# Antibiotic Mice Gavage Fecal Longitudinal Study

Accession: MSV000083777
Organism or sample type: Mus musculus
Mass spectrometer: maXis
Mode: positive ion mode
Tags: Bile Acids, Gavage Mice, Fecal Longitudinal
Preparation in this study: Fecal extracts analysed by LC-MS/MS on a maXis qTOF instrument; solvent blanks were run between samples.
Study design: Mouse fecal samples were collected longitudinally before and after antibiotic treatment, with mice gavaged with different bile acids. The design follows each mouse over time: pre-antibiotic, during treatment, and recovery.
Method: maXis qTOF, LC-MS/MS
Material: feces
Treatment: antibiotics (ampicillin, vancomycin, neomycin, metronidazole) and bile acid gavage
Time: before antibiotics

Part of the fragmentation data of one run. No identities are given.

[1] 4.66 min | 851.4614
141.100 Th, 112
155.110 Th, 70
169.098 Th, 254
177.055 Th, 203
186.124 Th, 90
245.131 Th, 107
245.184 Th, 166
274.110 Th, 81
282.181 Th, 230
292.124 Th, 143
293.134 Th, 115
315.201 Th, 69
355.257 Th, 125
371.252 Th, 84
395.256 Th, 107
411.192 Th, 166
412.205 Th, 76
413.272 Th, 999
414.275 Th, 246
432.254 Th, 102
439.194 Th, 300
440.203 Th, 132
441.191 Th, 90
460.211 Th, 75
560.341 Th, 85
573.291 Th, 89
585.223 Th, 145
586.222 Th, 159
607.283 Th, 211
608.294 Th, 79
615.231 Th, 69
693.380 Th, 68
720.372 Th, 185
721.367 Th, 86
722.372 Th, 87
851.464 Th, 450

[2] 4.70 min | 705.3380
126.023 Th, 92
135.115 Th, 48
137.058 Th, 32
147.077 Th, 42
149.100 Th, 29
159.113 Th, 29
162.056 Th, 194
163.054 Th, 42
180.100 Th, 47
185.125 Th, 32
190.048 Th, 196
191.054 Th, 78
208.058 Th, 999
209.064 Th, 76
211.147 Th, 33
212.139 Th, 27
217.146 Th, 30
239.171 Th, 34
243.135 Th, 28
277.118 Th, 32
287.097 Th, 39
297.081 Th, 27
299.174 Th, 29
300.131 Th, 36
316.146 Th, 33
331.093 Th, 30
337.250 Th, 94
341.134 Th, 27
355.252 Th, 44
373.270 Th, 40
410.177 Th, 63
462.258 Th, 58
480.280 Th, 41
481.274 Th, 33
559.736 Th, 28
622.313 Th, 30

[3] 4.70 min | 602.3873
106.049 Th, 39
136.069 Th, 47
144.068 Th, 38
147.075 Th, 46
147.110 Th, 60
176.149 Th, 37
182.078 Th, 38
183.148 Th, 77
185.131 Th, 52
192.044 Th, 36
199.179 Th, 228
200.162 Th, 35
201.118 Th, 52
211.144 Th, 59
215.111 Th, 42
227.176 Th, 341
228.177 Th, 40
235.091 Th, 41
240.079 Th, 37
243.175 Th, 36
246.131 Th, 37
253.090 Th, 43
259.137 Th, 48
263.137 Th, 999
264.140 Th, 121
265.140 Th, 65
273.076 Th, 35
311.156 Th, 48
311.182 Th, 42
347.165 Th, 36
347.259 Th, 38
372.180 Th, 37
375.201 Th, 42
376.221 Th, 80
409.265 Th, 36
558.279 Th, 40

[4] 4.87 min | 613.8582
145.025 Th, 88
145.062 Th, 132
166.084 Th, 81
177.053 Th, 999
180.100 Th, 543
185.125 Th, 178
191.065 Th, 100
213.160 Th, 83
217.079 Th, 270
228.136 Th, 70
229.154 Th, 104
232.141 Th, 264
233.182 Th, 83
245.076 Th, 672
251.157 Th, 65
263.137 Th, 94
298.095 Th, 70
316.113 Th, 454
317.116 Th, 255
345.225 Th, 104
346.221 Th, 66
356.198 Th, 77
359.201 Th, 95
387.198 Th, 202
427.260 Th, 62
429.198 Th, 174
430.217 Th, 64
439.181 Th, 374
440.196 Th, 95
458.316 Th, 168
468.200 Th, 71
500.283 Th, 120
528.273 Th, 95
571.377 Th, 74
611.266 Th, 66
611.330 Th, 92

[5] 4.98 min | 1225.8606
355.260 Th, 375
356.264 Th, 97
373.270 Th, 999
374.274 Th, 245
375.275 Th, 33
391.281 Th, 509
392.284 Th, 131
409.291 Th, 167
410.295 Th, 39
817.576 Th, 400
818.579 Th, 216
819.583 Th, 63

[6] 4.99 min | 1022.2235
355.261 Th, 347
356.263 Th, 88
373.270 Th, 999
374.273 Th, 276
375.276 Th, 40
391.281 Th, 611
392.283 Th, 161
393.288 Th, 29
409.291 Th, 218
410.296 Th, 63
817.575 Th, 539
818.580 Th, 282
819.583 Th, 92
820.589 Th, 25

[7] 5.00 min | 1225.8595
355.260 Th, 80
373.271 Th, 260
374.273 Th, 65
391.281 Th, 208
392.284 Th, 51
409.292 Th, 108
410.295 Th, 35
817.578 Th, 999
818.581 Th, 513
819.584 Th, 141
820.585 Th, 26

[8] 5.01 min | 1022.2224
337.249 Th, 21
355.260 Th, 366
356.265 Th, 79
357.265 Th, 28
373.270 Th, 999
374.274 Th, 273
375.276 Th, 35
391.281 Th, 583
392.284 Th, 142
393.285 Th, 24
409.292 Th, 197
410.293 Th, 43
817.575 Th, 416
818.579 Th, 244
819.582 Th, 63

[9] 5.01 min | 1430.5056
355.261 Th, 29
373.269 Th, 68
374.274 Th, 23
391.283 Th, 68
409.289 Th, 33
817.579 Th, 999
818.584 Th, 503
819.586 Th, 143
820.594 Th, 26
1225.882 Th, 43
1226.866 Th, 48
1227.865 Th, 21

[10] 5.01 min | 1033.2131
355.260 Th, 436
356.259 Th, 97
373.270 Th, 999
374.275 Th, 422
375.269 Th, 99
389.269 Th, 26
391.283 Th, 595
392.283 Th, 220
393.292 Th, 64
407.272 Th, 54
409.209 Th, 34
409.292 Th, 206
410.289 Th, 75
426.320 Th, 238
427.324 Th, 68
431.163 Th, 49
431.269 Th, 511
432.210 Th, 38
432.281 Th, 130
433.286 Th, 35
621.120 Th, 132
622.136 Th, 66
623.307 Th, 55
626.306 Th, 26
799.542 Th, 32
817.460 Th, 37
817.573 Th, 536
818.583 Th, 285
819.576 Th, 63
820.582 Th, 30
831.469 Th, 30
839.368 Th, 26
839.561 Th, 574
840.573 Th, 226
841.576 Th, 56
842.564 Th, 62

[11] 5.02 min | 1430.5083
355.260 Th, 36
373.272 Th, 109
374.273 Th, 60
391.281 Th, 91
409.293 Th, 53
815.566 Th, 27
817.579 Th, 999
818.580 Th, 520
819.583 Th, 138
820.588 Th, 26
1225.874 Th, 36
1226.869 Th, 30

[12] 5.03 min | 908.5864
277.217 Th, 37
339.269 Th, 21
373.263 Th, 24
464.183 Th, 26
464.279 Th, 999
465.281 Th, 324
466.279 Th, 103
482.289 Th, 282
483.297 Th, 86
500.300 Th, 327
501.303 Th, 84
502.305 Th, 44
